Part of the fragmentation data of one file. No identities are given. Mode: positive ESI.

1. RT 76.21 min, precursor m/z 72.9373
42.0336:280
43.0187:1093
45.0333:1477
55.9346:9214
56.1395:246
58.0218:274
72.9367:10000

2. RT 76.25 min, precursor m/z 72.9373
44.0483:363
45.0343:1521
55.0543:391
55.3636:148
55.9344:6553
56.0495:273
57.0529:515
72.9372:10000

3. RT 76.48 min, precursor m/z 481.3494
88.9777:291
104.1059:273
124.9988:254
151.1110:335
175.1455:326
339.2492:1797
340.2841:310
341.3050:2377
449.2946:319
481.3482:10000

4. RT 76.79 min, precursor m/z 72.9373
42.0328:636
43.0168:257
44.0490:1068
45.0336:1355
45.0469:723
55.9345:10000
56.0482:598
72.9373:7993

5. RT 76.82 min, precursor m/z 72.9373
41.0386:571
42.9996:636
43.0182:1478
44.0496:584
44.9967:509
45.0342:646
55.9347:10000
72.9371:8794

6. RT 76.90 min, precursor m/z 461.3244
71.0844:3325
134.1013:2720
147.1157:2617
219.1326:2295
239.1581:5078
245.1489:10000
265.1754:3420
275.1972:3008
293.2053:2239
461.3184:8794

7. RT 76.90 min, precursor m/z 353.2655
64.9777:738
72.0807:738
90.9760:1781
121.0387:1174
207.1737:864
209.1236:872
285.2987:566
321.1620:1799
335.8866:818
353.2646:10000

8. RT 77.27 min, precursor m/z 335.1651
149.0044:312
168.9944:572
223.0414:302
225.0537:704
237.0548:1143
303.2158:383
329.1160:427
331.1343:1462
333.1490:6167
335.1660:10000

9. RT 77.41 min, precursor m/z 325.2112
59.0505:1194
61.0397:999
142.9381:1688
175.8508:1099
223.0716:1019
255.1302:1580
255.1657:1055
293.1723:1143
293.2103:1692
325.2105:10000

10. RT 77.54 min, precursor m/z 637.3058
57.0698:186
337.0224:185
393.0838:419
525.1782:754
581.2412:6860
582.2447:849
637.3044:10000

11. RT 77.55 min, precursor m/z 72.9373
41.0378:612
42.0347:1100
43.0185:833
43.0543:1028
44.0496:1052
45.0341:955
55.0532:571
55.9345:8081
56.9352:1155
72.9369:10000

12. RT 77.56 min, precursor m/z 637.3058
337.0191:181
393.0823:226
525.1785:949
581.2416:7012
582.2444:988
637.3044:10000

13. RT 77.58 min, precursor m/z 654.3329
581.2410:1974
582.2452:228
637.3050:10000
638.3075:1581

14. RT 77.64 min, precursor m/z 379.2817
57.0683:1147
95.0824:987
104.1038:518
240.1004:917
250.0816:330
311.1911:664
316.9633:617
336.1639:336
370.7219:294
379.2809:10000

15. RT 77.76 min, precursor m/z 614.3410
86.0964:205
104.1069:2759
465.2321:407
487.2782:1755
546.3516:10000
547.3552:1295

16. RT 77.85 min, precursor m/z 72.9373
41.0384:1431
43.0173:787
45.0337:674
55.0514:543
55.9347:8364
57.0341:298
72.9368:10000

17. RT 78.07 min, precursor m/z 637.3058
70.0766:201
184.0708:348
337.0214:335
424.8168:299
525.1783:858
556.2577:226
581.2409:7725
582.2475:867
619.4954:211
637.3020:10000

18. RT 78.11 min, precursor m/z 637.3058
393.0867:373
397.1993:194
433.2262:160
466.2353:158
469.1164:304
525.1790:1257
526.1756:166
581.2411:6245
582.2422:1110
637.3019:10000

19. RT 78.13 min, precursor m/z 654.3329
581.2410:2219
582.2497:506
637.3035:10000
638.3070:1392

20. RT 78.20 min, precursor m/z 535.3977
104.1053:1461
201.1632:639
255.1529:1012
283.9227:526
311.2166:510
339.2494:5391
340.2544:654
463.3623:742
518.3647:476
535.3950:10000

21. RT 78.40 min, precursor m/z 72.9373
43.0169:263
44.0489:1073
45.0338:3191
55.9347:10000
72.9366:9556

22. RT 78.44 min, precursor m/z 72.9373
42.0343:736
43.0171:418
44.0122:563
44.0498:1085
45.0341:2343
55.9347:6938
56.0586:509
72.9373:10000

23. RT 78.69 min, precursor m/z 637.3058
57.0696:437
88.9773:525
147.1148:507
393.0846:544
525.1807:894
559.8693:787
564.4128:482
581.2386:6802
582.2464:1088
637.3046:10000

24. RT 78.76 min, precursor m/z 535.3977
219.1308:401
339.2489:10000
340.2528:1057
391.2837:292
535.3945:6997

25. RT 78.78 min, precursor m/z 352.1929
110.9881:477
151.0196:424
173.0325:381
179.0491:748
253.0903:568
279.2155:5156
307.1354:1720
309.1495:4175
311.1658:10000
312.1656:920

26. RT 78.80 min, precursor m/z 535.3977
46.0644:423
83.0852:353
149.0568:355
176.9229:468
217.1212:330
219.1344:326
281.0485:446
339.2508:8384
340.2542:1431
535.3959:10000

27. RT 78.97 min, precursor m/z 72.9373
41.0132:219
43.0183:985
44.0502:1153
45.0339:2249
55.9347:7891
57.0341:222
57.2946:251
58.0215:475
72.9370:10000

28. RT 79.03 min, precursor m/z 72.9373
41.0389:1216
44.0504:772
44.9973:820
45.0337:659
45.1756:363
55.9346:10000
57.0571:801
63.1434:406
72.9369:6211

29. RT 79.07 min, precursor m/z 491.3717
69.0701:10000
193.1155:5336
195.1138:7319
203.1425:9114
257.1504:5231
290.0426:4938
403.3512:6857
437.3346:5892
456.3437:7240
473.3549:4946

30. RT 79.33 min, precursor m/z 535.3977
95.0821:331
98.1043:323
185.0740:305
281.0488:242
339.2481:10000
340.2517:879
366.2526:260
403.3473:250
499.3765:476
535.3943:7500

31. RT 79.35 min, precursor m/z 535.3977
83.0862:233
115.0384:229
176.9199:207
281.0466:266
339.2491:10000
340.2524:905
405.3068:202
535.3957:6362

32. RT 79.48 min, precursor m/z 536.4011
133.0840:848
193.0819:1195
263.2297:1051
281.0531:3232
339.2496:5024
340.2522:10000
465.3665:851
501.3910:2148
519.4059:1225
536.4019:7573

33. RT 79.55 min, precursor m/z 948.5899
273.1684:2964
313.2363:3677
401.2169:3440
473.2733:1990
513.3364:3306
601.3224:2705
713.4457:3105
801.4214:2277
913.5500:2358
948.5865:10000

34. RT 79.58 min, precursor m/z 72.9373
41.0399:623
42.0331:439
43.0558:821
44.0136:543
44.0494:178
45.0336:3062
55.9344:4863
58.0419:342
71.0676:595
72.9374:10000

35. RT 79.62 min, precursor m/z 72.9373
41.0399:212
44.0502:2006
45.0343:2698
55.9345:4470
56.0500:946
72.9374:10000

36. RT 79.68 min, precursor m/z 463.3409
85.1011:407
133.1003:424
237.1482:573
239.1605:10000
247.1670:1405
248.1712:583
401.3380:430
413.8425:380
445.3544:896
463.3392:2700

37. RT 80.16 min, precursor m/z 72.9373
41.0390:243
44.9962:365
45.0340:4290
45.6406:230
55.9349:5571
56.0492:475
56.2366:117
72.9376:10000

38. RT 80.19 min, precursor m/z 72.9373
42.0335:997
44.9961:670
45.0349:5972
55.9349:10000
57.0580:297
72.9374:9482

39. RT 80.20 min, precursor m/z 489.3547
209.1150:1359
211.1277:1591
239.1608:4329
240.1604:690
265.1775:835
273.1832:2317
323.2538:823
457.8822:664
479.7825:1039
489.3531:10000

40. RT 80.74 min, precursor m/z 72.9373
41.0380:1774
41.0912:251
43.0179:1151
45.0342:5601
45.2535:369
55.0536:685
55.9346:10000
58.0668:1639
58.0875:229
72.9368:9092

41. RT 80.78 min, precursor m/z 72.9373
41.0382:498
42.0345:611
44.0498:405
45.0334:3281
55.9347:5703
56.0503:590
56.3794:123
72.9374:10000

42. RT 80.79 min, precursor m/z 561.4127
81.0690:226
137.0951:166
205.1613:175
281.1701:205
282.1716:249
337.2341:288
339.2508:1085
384.0682:207
525.4504:114
561.4119:10000

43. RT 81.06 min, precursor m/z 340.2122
64.9773:172
69.0700:348
83.0864:289
123.1144:481
128.0520:7886
160.0237:1213
162.0408:1230
201.0217:159
215.0386:177
340.2107:10000

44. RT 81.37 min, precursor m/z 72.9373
41.0378:408
42.0335:1107
44.0124:230
44.0494:828
45.0153:307
45.0334:381
55.9349:10000
57.0556:378
72.9368:9912

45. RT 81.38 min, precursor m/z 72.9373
43.0169:443
44.0135:2333
44.0509:321
45.0342:5664
45.0699:180
55.0541:1075
55.9343:8467
56.0492:562
72.9370:10000

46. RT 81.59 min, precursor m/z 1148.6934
129.0558:635
313.2340:2515
513.3453:1033
601.3210:1060
673.3779:610
713.4421:574
801.4194:1959
1001.5189:1198
1113.6511:966
1148.6865:10000

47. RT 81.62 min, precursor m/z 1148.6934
273.1665:1613
313.2340:2057
513.3383:1908
601.3224:1069
674.3702:1006
801.4220:2052
874.4908:925
913.5469:945
1131.6478:1349
1148.6898:10000

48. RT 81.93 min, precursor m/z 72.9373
43.0358:568
43.0546:1043
44.0485:346
45.0158:1010
45.0331:1660
55.9345:6724
72.9374:10000

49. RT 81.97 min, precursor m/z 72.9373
41.0381:557
41.3415:351
43.0183:247
44.0487:1736
44.9975:608
45.0336:3728
55.9346:10000
72.9375:9858

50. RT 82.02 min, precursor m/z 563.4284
105.1107:245
247.1676:487
265.1750:205
283.1858:1230
339.2495:9683
340.2532:717
529.4225:225
563.4274:10000

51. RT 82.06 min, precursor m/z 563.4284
104.1050:634
265.2073:305
283.1859:2355
319.2270:409
339.2503:10000
339.3126:359
340.2562:972
401.3011:355
499.7925:559
563.4280:9697

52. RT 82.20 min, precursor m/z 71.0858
41.0390:10000
41.0690:226
43.0172:1107
53.9394:1761
55.9348:5322

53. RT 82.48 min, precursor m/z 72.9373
41.0388:1960
44.1451:342
44.9986:931
45.0338:3589
45.1476:182
55.9346:7275
56.0485:571
72.9369:10000

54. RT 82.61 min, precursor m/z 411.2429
141.9709:3921
155.9865:5317
170.0030:8335
184.0165:5786
198.0339:5532
212.0475:5913
226.0640:10000
240.0785:8989
254.0943:7783
268.1111:4233

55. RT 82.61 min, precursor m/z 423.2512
156.9797:1224
158.9939:1140
170.9947:1409
173.0110:1860
181.0496:675
187.0243:878
199.0269:685
243.0872:811
341.1985:10000
342.2002:1031

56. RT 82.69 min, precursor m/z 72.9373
41.0382:504
43.0182:1866
44.0144:587
44.9974:1350
45.0341:3508
45.0530:727
45.2227:116
55.9342:4077
57.0570:1372
72.9368:10000

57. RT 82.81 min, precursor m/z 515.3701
100.1115:1241
109.0997:678
247.1654:10000
265.1045:642
265.1768:9243
273.1818:5181
291.1909:3250
292.1953:887
448.1472:676
515.3649:750

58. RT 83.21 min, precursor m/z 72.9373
43.0178:763
43.0376:161
44.0499:1256
45.0336:3674
55.1579:448
55.9345:8003
56.0540:434
72.9373:10000

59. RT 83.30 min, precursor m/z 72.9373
43.0185:399
43.0428:1071
44.0496:326
44.9961:247
45.0338:2930
55.9346:7798
58.0399:171
72.9371:10000

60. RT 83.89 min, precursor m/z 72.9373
42.0350:1068
44.0476:213
44.9965:1135
45.0340:5498
45.0525:1222
45.3025:263
55.9350:6240
56.0486:729
56.0671:234
72.9370:10000

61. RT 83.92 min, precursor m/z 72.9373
41.0378:232
43.0188:1082
44.0495:343
45.0326:521
55.9350:5176
72.9367:10000

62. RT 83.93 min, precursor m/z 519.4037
83.0478:216
100.1128:523
146.1001:217
161.1312:230
237.1436:291
239.1609:10000
240.1635:209
303.2276:2391
304.2332:331
519.4019:1672

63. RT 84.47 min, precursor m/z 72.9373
41.0259:487
41.0382:624
43.0385:336
44.0500:591
45.0153:644
45.0343:2463
55.9343:10000
56.0469:520
72.9376:7188

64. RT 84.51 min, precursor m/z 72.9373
45.0335:132
46.0665:612
55.9346:6123
56.0497:503
57.0421:184
58.0429:1276
72.9370:10000

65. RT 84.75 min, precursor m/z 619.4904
46.0654:100
339.2497:1208
340.2533:71
560.5151:53
619.4890:10000

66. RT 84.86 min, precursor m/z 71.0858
42.9550:10000
42.9833:553
43.0552:7557
53.0382:3970
53.9395:8126
55.9338:1805

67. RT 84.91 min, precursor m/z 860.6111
90.9758:400
441.2965:8765
442.2988:10000
443.3008:1027
860.6021:341

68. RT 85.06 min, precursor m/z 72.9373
41.1163:632
44.0500:1287
44.9962:352
55.9340:9419
72.9374:10000

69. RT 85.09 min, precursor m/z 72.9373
41.0387:1927
43.0193:1060
43.0332:203
44.0502:6973
44.0723:249
44.3484:246
45.0347:6509
55.9350:6060
57.1316:210
72.9369:10000

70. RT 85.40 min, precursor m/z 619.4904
46.0660:419
74.0974:182
288.9220:215
307.1246:103
339.2486:1130
348.1295:132
353.0080:228
457.3934:129
617.3492:115
619.4904:10000

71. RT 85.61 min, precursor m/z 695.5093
56.0504:154
64.9774:183
86.0952:550
105.1119:210
512.4435:1028
513.4399:114
593.7118:103
636.4354:3320
637.4342:600
695.5093:10000

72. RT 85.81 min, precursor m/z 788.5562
129.0533:974
201.1110:1482
313.2351:10000
314.2388:1184
401.2171:2401
513.3412:6235
514.3436:797
529.2617:793
771.5236:679
788.5476:2896

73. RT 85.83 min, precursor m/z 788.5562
201.1109:2300
313.2355:10000
314.2408:591
401.2164:2620
513.3406:7178
514.3416:1105
529.2642:1141
641.3869:1324
771.5244:629
788.5486:3391

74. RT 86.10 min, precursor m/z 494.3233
57.0697:349
253.0417:581
309.1024:2554
365.1660:10000
366.1711:687
421.2283:4019
422.2291:457
477.2908:967

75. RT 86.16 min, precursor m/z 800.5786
86.0974:256
184.0725:6260
782.5656:10000
783.5723:1581
800.5749:514

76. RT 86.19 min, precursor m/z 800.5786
184.0721:6963
185.0753:506
562.4359:241
661.0091:203
782.5643:10000
783.5699:1960
800.5688:884

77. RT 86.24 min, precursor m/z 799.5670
184.0725:5547
185.0746:878
341.2617:264
781.5547:10000
782.1560:217
782.5687:2460
799.5768:621

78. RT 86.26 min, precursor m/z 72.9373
41.0377:394
43.0190:292
45.0336:2078
45.2077:531
54.9373:877
55.9344:8672
56.0280:413
56.9650:335
72.9371:10000

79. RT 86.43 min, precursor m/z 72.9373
41.0261:861
43.0007:1904
43.0176:1122
43.0384:1360
44.9968:421
45.0337:2224
55.9343:5337
57.0333:844
70.0642:917
72.9371:10000

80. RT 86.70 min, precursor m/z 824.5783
184.0729:6602
710.7011:221
764.4984:344
806.5651:10000
807.5691:1667
824.5690:5098

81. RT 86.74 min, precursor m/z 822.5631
86.0952:192
153.1309:170
184.0724:2493
226.9497:230
639.4915:523
763.4809:1541
764.5015:230
804.5511:1711
805.5598:246
822.5574:10000

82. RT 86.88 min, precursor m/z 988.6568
201.1137:722
313.2369:5640
401.2156:833
513.3412:4556
529.2599:468
601.3201:643
713.4490:1821
729.3726:582
841.4923:605
988.6538:10000

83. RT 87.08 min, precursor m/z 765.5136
514.4587:351
638.4491:1091
697.5235:10000
698.5266:1598

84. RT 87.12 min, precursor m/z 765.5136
86.0970:311
514.4577:380
638.4507:1302
697.5244:10000
698.5275:2256
765.5105:305

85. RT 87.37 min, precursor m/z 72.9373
42.0335:489
43.0188:1591
45.0155:1918
45.0340:3428
55.9345:5356
55.9626:119
56.9339:355
72.9374:10000

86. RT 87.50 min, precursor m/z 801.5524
184.0722:2147
219.1739:10000
220.1766:921
784.5829:4968

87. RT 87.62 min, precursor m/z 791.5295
540.4733:221
664.4658:1052
723.5398:10000
724.5429:1836
791.5254:482

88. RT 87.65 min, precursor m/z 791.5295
540.4750:325
664.4665:1005
723.5406:10000
724.5428:1862
791.5275:519

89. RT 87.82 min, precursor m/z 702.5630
184.0725:10000
185.0760:2155
702.5602:2075

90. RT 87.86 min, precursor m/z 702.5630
184.0726:10000
185.0759:2036
702.5609:2271

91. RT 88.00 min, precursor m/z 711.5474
86.0961:548
146.9810:129
528.4731:1032
529.4748:97
652.4663:3474
653.4695:561
711.5408:10000

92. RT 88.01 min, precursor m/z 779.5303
184.0735:504
528.4678:238
652.4660:1199
711.5396:10000
712.5426:1595
779.5319:618

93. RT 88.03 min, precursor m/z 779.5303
86.0970:340
184.0728:613
528.4730:313
652.4649:1113
711.5396:10000
712.5439:1736
779.5336:709

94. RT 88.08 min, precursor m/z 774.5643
45.0343:267
86.0957:202
101.1138:239
184.0728:9580
288.9174:227
774.5600:10000

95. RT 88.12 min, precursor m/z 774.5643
60.0814:556
104.1076:299
184.0721:10000
185.0753:829
291.0786:227
370.6561:323
520.3356:328
654.4501:231
709.4117:224
774.5612:8154

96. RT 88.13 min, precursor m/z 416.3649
57.0702:172
150.0663:1724
151.0744:4248
152.0808:787
164.0818:265
177.0892:215
178.0941:180
191.1051:1802
373.3091:222
416.3632:10000

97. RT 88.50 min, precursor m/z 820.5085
86.0953:246
569.4497:254
693.4424:619
752.5181:10000
753.5198:2162
820.5070:2166

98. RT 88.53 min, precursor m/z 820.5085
146.9808:302
569.4505:245
693.4476:733
752.5185:10000
753.5230:2012
820.5057:1871

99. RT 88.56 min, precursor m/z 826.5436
86.0958:246
146.9813:342
184.0718:2847
643.4708:910
644.4706:171
767.4577:1154
768.4608:256
808.5834:4299
809.5845:836
826.5345:10000

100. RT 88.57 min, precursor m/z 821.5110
59.0724:719
74.0957:825
144.9870:1061
184.0745:1688
663.4141:657
694.4469:835
752.5035:567
753.5237:10000
754.5232:1202
755.8307:706

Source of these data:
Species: Homo sapiens
Acquired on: 6545 Q-TOF LC/MS
Title: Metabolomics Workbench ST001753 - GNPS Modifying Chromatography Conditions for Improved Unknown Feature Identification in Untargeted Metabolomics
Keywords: GNPS
